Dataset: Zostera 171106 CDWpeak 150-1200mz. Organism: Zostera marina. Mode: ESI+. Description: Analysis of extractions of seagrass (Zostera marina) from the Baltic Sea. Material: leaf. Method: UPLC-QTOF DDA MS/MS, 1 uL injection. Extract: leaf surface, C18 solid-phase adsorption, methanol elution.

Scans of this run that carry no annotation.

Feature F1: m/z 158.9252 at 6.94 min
major [over 50%] at m/z 158.095.
moderate [10 to 50%] at m/z 158.002	158.154	159.101	159.117.
minor [up to 10%] at m/z 158.023	158.068	158.074	158.126	158.962	158.978	159.004	159.054	159.081	159.153.

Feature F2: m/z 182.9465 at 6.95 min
major [over 50%] at m/z 155.080	157.097	166.982	167.143	178.993.

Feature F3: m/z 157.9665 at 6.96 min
major [over 50%] at m/z 156.076.

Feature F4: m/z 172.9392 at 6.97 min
major [over 50%] at m/z 154.112	158.003.
moderate [10 to 50%] at m/z 154.096	155.080	157.994	158.012	158.089	159.105.

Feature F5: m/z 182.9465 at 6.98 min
major [over 50%] at m/z 151.076	163.074.
moderate [10 to 50%] at m/z 155.079	155.086	160.980	166.088.

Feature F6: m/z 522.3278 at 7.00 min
major [over 50%] at m/z 236.149	253.132	289.134	331.201	428.088	453.303	504.384.
moderate [10 to 50%] at m/z 197.097	252.953	299.071	299.171	307.237	352.087	356.982	367.244	374.748	375.152	375.195	377.220	402.800	416.489	419.306	427.838	439.155	442.156	462.342	483.192	483.403.

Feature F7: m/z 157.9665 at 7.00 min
major [over 50%] at m/z 152.171.

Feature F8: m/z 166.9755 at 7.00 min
major [over 50%] at m/z 155.974.

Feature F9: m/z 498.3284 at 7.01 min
major [over 50%] at m/z 236.146.
moderate [10 to 50%] at m/z 170.057	171.123	175.079	190.124	199.137	237.155	237.178	246.039	259.896	286.833	286.870	301.194	311.127	337.134	348.934	359.125	372.064	377.180	379.155	382.360	393.172	411.253	419.209	435.384	436.415	441.322	479.364.

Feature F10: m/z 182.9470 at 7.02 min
major [over 50%] at m/z 151.072	165.061	168.080.
moderate [10 to 50%] at m/z 150.138	152.037	155.085	158.965	160.128	166.079	178.994.

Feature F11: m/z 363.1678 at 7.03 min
major [over 50%] at m/z 204.089	285.105	363.171.
moderate [10 to 50%] at m/z 162.057	173.159	196.019	200.165	203.048	211.094	219.140	233.193	240.099	243.886	254.873	259.030	261.088	263.197	283.089	284.162	303.915	315.129	321.062	321.239	322.038	323.141	325.028	329.214	349.194.

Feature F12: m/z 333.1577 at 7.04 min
major [over 50%] at m/z 212.251	253.047	274.202	275.133	275.168	277.128	291.128	293.023	293.201	333.159.
moderate [10 to 50%] at m/z 188.865	207.969	210.826	214.882	215.125	230.007	233.184	235.134	237.190	242.998	254.893	263.191	291.878	293.858	294.162	295.254	296.075	315.187.
